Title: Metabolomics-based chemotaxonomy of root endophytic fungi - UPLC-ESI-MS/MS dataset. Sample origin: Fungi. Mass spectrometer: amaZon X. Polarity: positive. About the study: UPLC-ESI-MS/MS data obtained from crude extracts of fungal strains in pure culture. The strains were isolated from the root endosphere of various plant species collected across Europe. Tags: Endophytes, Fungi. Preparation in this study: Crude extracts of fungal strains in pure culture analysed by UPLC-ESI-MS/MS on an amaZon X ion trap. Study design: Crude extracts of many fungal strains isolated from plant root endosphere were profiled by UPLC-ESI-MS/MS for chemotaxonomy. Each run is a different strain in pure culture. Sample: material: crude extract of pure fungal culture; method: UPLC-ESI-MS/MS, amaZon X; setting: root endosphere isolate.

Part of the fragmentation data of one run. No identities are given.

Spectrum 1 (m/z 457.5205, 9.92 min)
moz 175.1553 int 0.128; moz 187.0856 int 0.134; moz 217.1772 int 0.262; moz 245.1342 int 0.150; moz 263.1182 int 0.494; moz 313.1801 int 0.104; moz 329.1949 int 0.095; moz 357.1746 int 0.094; moz 393.2729 int 0.100; moz 398.3206 int 0.117; moz 421.2502 int 1.000; moz 422.2380 int 0.321; moz 439.2878 int 0.876; moz 440.2099 int 0.267

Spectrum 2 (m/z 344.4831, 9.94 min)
moz 102.1076 int 0.576; moz 120.1092 int 1.000; moz 172.8965 int 0.070; moz 186.2149 int 0.077; moz 225.0518 int 0.181; moz 244.9267 int 0.598; moz 245.8913 int 0.121; moz 288.2657 int 0.084; moz 300.2877 int 0.498; moz 319.3737 int 0.097; moz 320.3658 int 0.093; moz 324.8719 int 0.094; moz 325.2152 int 0.110; moz 326.2957 int 0.106

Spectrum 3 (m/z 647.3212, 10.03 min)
moz 585.1613 int 0.032; moz 603.2048 int 0.178; moz 604.1409 int 0.057; moz 610.0446 int 0.031; moz 611.1559 int 0.032; moz 628.1790 int 0.121; moz 629.1530 int 1.000; moz 630.1275 int 0.382; moz 631.1494 int 0.060

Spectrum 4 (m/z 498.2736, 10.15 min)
moz 184.0686 int 0.045; moz 236.1503 int 0.084; moz 478.3156 int 0.174; moz 479.3429 int 0.084; moz 480.3260 int 1.000; moz 481.3327 int 0.258; moz 482.2974 int 0.052

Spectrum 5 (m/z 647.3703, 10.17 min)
moz 449.1611 int 0.046; moz 585.1841 int 0.036; moz 603.2019 int 0.187; moz 604.1172 int 0.057; moz 611.1498 int 0.089; moz 612.2104 int 0.034; moz 627.2119 int 0.031; moz 628.1325 int 0.187; moz 629.1796 int 1.000; moz 630.1426 int 0.474; moz 631.1218 int 0.096

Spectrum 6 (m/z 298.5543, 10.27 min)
moz 127.0518 int 0.121; moz 138.9917 int 0.303; moz 205.8967 int 0.391; moz 240.0841 int 0.217; moz 244.0512 int 0.115; moz 253.1662 int 0.390; moz 255.1515 int 0.389; moz 256.1160 int 0.843; moz 273.7719 int 0.143; moz 276.8975 int 0.951; moz 278.8344 int 0.130; moz 280.2430 int 0.330; moz 281.1233 int 0.543; moz 285.7407 int 1.000

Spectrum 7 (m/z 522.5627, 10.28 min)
moz 184.0383 int 1.000; moz 185.0182 int 0.044; moz 236.0966 int 0.031; moz 315.1666 int 0.070; moz 488.0714 int 0.041; moz 504.3161 int 0.932; moz 505.3345 int 0.263; moz 506.3068 int 0.065

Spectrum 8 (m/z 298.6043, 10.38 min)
moz 105.0531 int 0.265; moz 131.0691 int 0.659; moz 186.0288 int 0.804; moz 186.9691 int 0.915; moz 239.2092 int 0.343; moz 254.2333 int 0.480; moz 259.7405 int 0.446; moz 263.9593 int 0.367; moz 268.2103 int 0.308; moz 273.7054 int 0.644; moz 278.1089 int 0.546; moz 279.0654 int 1.000; moz 279.2485 int 0.343; moz 280.0217 int 0.263

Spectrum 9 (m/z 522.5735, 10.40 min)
moz 184.0626 int 0.318; moz 504.3464 int 1.000; moz 505.3127 int 0.317; moz 506.3760 int 0.030

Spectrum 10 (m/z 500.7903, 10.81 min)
moz 236.1899 int 0.083; moz 359.1585 int 0.036; moz 482.3623 int 1.000; moz 483.3524 int 0.337; moz 485.2835 int 0.117

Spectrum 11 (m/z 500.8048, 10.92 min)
moz 236.1486 int 0.101; moz 359.1610 int 0.078; moz 481.3593 int 0.120; moz 482.3462 int 1.000; moz 483.3687 int 0.342; moz 484.3725 int 0.060; moz 485.2796 int 0.297

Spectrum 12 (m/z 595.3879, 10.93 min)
moz 243.0522 int 0.255; moz 271.1127 int 0.143; moz 315.1439 int 0.124; moz 331.1046 int 0.489; moz 375.0863 int 0.185; moz 469.1510 int 0.770; moz 470.1826 int 0.265; moz 509.2204 int 1.000; moz 510.2058 int 0.386; moz 564.4916 int 0.141; moz 574.6374 int 0.136; moz 576.9927 int 0.271; moz 578.1594 int 0.165; moz 585.8062 int 0.130
